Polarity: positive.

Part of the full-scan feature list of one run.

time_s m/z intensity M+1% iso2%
79 115.039 1.3e1 - -
79 261.057 3.3e1 - -
79 124.043 1.9e1 - -
80 147.076 1.1e1 - -
81 141.959 3.6e1 - -
81 125.027 2.2e1 - -
81 222.065 1.8e1 - -
82 461.969 1.7e1 - -
84 247.043 2.4e1 - -
84 129.022 1.3e1 - -
84 231.014 2.5e1 - -
84 191.021 2.3e1 - -
84 317.940 1.4e1 - -
84 417.943 1.3e1 - -
84 401.958 1.3e1 - -
85 246.983 1.5e1 - -
85 283.951 1.4e1 - -
85 145.012 1.3e1 - -
85 117.939 1.1e1 - -
85 104.053 3.7e1 - -
85 269.972 3.0e1 - -
85 285.963 2.2e1 - -
85 431.963 1.6e1 - -
85 123.051 1.1e1 - -
85 114.970 1.0e1 - -
86 435.958 2.6e1 - -
86 348.075 3.1e1 - -
86 365.112 1.7e1 - -
86 152.058 1.4e1 - -
86 271.968 1.0e1 - -
87 141.962 4.2e1 - -
87 128.957 2.1e1 - -
87 102.056 1.5e1 - -
87 419.965 1.3e1 - -
88 277.031 1.4e1 - -
88 428.034 1.2e1 - -
89 123.009 3.9e1 - -
90 436.974 2.9e1 - -
90 874.932 2.7e1 - -
90 187.112 2.6e1 - -
90 335.952 2.4e1 - -
90 147.030 4.9e1 - -
90 230.988 4.9e1 - -
90 406.145 4.4e1 - -
90 175.025 4.3e1 - -
90 201.958 3.8e1 - -
90 189.126 3.8e1 - -
90 407.026 3.4e1 - -
90 682.916 3.3e1 - -
90 683.913 2.5e1 - -
90 643.170 2.0e1 - -
91 365.106 1.6e1 - -
91 514.129 1.4e1 - -
91 231.996 1.0e1 - -
91 287.979 3.7e1 - -
91 263.958 3.0e1 - -
91 248.038 2.6e1 - -
91 321.999 1.9e1 - -
91 158.018 1.4e1 - -
92 261.053 2.9e1 - -
92 143.957 1.7e1 - -
92 175.111 1.6e1 - -
93 166.073 2.1e1 - -
94 332.135 1.4e1 - -
95 130.051 4.0e1 - -
95 256.128 2.1e1 - -
95 256.132 3.0e1 - -
95 104.104 1.1e1 - -
96 128.952 3.3e1 - -
96 130.968 2.8e1 - -
96 143.960 2.1e1 - -
97 228.970 4.7e1 - -
97 381.087 1.3e1 - -
98 292.130 1.5e1 - -
99 643.169 1.8e1 - -
100 124.049 2.3e1 - -
101 322.580 2.0e1 - -
101 323.088 1.4e1 - -
102 143.956 1.8e1 - -
102 127.039 1.4e1 - -
103 182.081 2.8e1 - -
103 514.130 1.9e1 - -
104 330.070 1.6e1 - -
104 114.972 1.2e1 - -
105 229.037 1.4e1 - -
105 139.963 1.1e1 - -
105 124.047 2.2e1 - -
105 121.066 2.2e1 - -
106 186.959 1.7e1 - -
106 121.062 1.0e1 - -
106 117.937 1.6e1 - -
107 128.951 3.3e1 - -
109 130.050 3.9e1 - -
109 145.932 1.5e1 - -
110 130.971 2.9e1 - -
110 227.018 1.0e1 - -
111 111.021 1.5e1 - -
111 114.974 1.1e1 - -
111 143.954 1.0e1 - -
113 229.159 4.3e1 - -
113 538.122 3.1e1 - -
113 245.034 2.6e1 - -
113 119.049 5.0e1 - -
113 355.074 5.0e1 - -
113 259.046 4.6e1 - -
113 298.567 3.1e1 - -
113 213.981 2.3e1 - -
113 667.094 2.1e1 - -
113 381.082 1.6e1 - -
113 143.959 1.0e1 - -
114 269.161 4.7e1 - -
114 189.959 3.7e1 - -
114 230.982 1.0e1 - -
114 221.093 2.1e1 - -
115 159.031 1.6e1 - -
115 128.950 3.1e1 - -
115 115.965 1.2e1 - -
116 142.051 1.4e1 - -
116 241.158 4.1e1 - -
117 169.018 2.9e1 - -
117 143.959 1.0e1 - -
118 133.107 4.6e1 - -
119 411.011 1.5e1 - -
120 115.965 1.1e1 - -
120 322.086 1.0e1 - -
121 702.127 3.3e1 - -
122 233.153 3.2e1 - -
122 116.069 1.8e1 - -
122 288.203 2.3e1 - -
123 133.105 5.3e1 - -
123 261.061 2.4e1 - -
123 258.145 1.0e1 - -
125 130.967 3.6e1 - -
125 145.934 1.8e1 - -
125 186.081 1.4e1 - -
125 253.122 1.1e1 - -
126 307.081 1.2e1 - -
126 114.968 1.1e1 - -
127 141.963 4.2e1 - -
127 186.960 2.1e1 - -
127 171.029 4.8e1 - -
127 385.993 2.3e1 - -
127 347.110 2.0e1 - -
128 153.020 2.7e1 - -
129 268.113 1.4e1 - -
130 130.969 4.6e1 - -
131 338.080 1.3e1 - -
132 128.952 3.9e1 - -
132 141.960 5.3e1 - -
132 481.109 2.5e1 - -
133 130.966 5.0e1 - -
134 156.974 1.1e1 - -
134 117.936 1.0e1 - -
136 275.107 3.8e1 - -
137 203.140 4.3e1 - -
137 115.966 1.7e1 - -
137 209.046 1.1e1 - -
139 139.028 1.1e1 - -
139 538.124 4.4e1 - -
139 143.960 1.1e1 - -
140 130.968 5.0e1 - -
140 111.021 2.2e1 - -
140 388.221 2.1e1 - -
141 114.975 1.2e1 - -
141 186.960 2.5e1 - -
142 186.956 2.4e1 - -
142 179.050 2.0e1 - -
143 169.981 1.0e1 - -
144 145.928 1.3e1 - -
144 217.155 3.2e1 - -
146 128.953 4.9e1 - -
146 158.003 1.1e1 - -
149 111.985 1.1e1 - -
151 116.073 1.3e1 - -
151 219.967 4.7e1 - -
151 189.962 3.5e1 - -
151 680.092 1.2e1 - -
152 247.960 4.1e1 - -
152 243.985 2.2e1 - -
152 233.986 1.5e1 - -
152 114.972 1.3e1 - -
152 139.022 1.0e1 - -
154 338.107 1.9e1 - -
155 111.984 1.2e1 - -
156 186.959 2.6e1 - -
156 137.062 2.4e1 - -
156 348.182 1.3e1 - -
158 112.012 1.1e1 - -
159 371.007 1.7e1 - -
159 128.952 4.7e1 - -
160 369.999 3.9e1 - -
160 261.039 2.3e1 - -
160 382.177 1.8e1 - -
160 171.996 1.0e1 - -
161 139.031 1.7e1 - -
162 308.091 2.7e1 - -
163 404.152 4.3e1 - -
163 422.159 1.9e1 - -
164 130.967 5.4e1 - -
164 139.026 1.0e1 - -
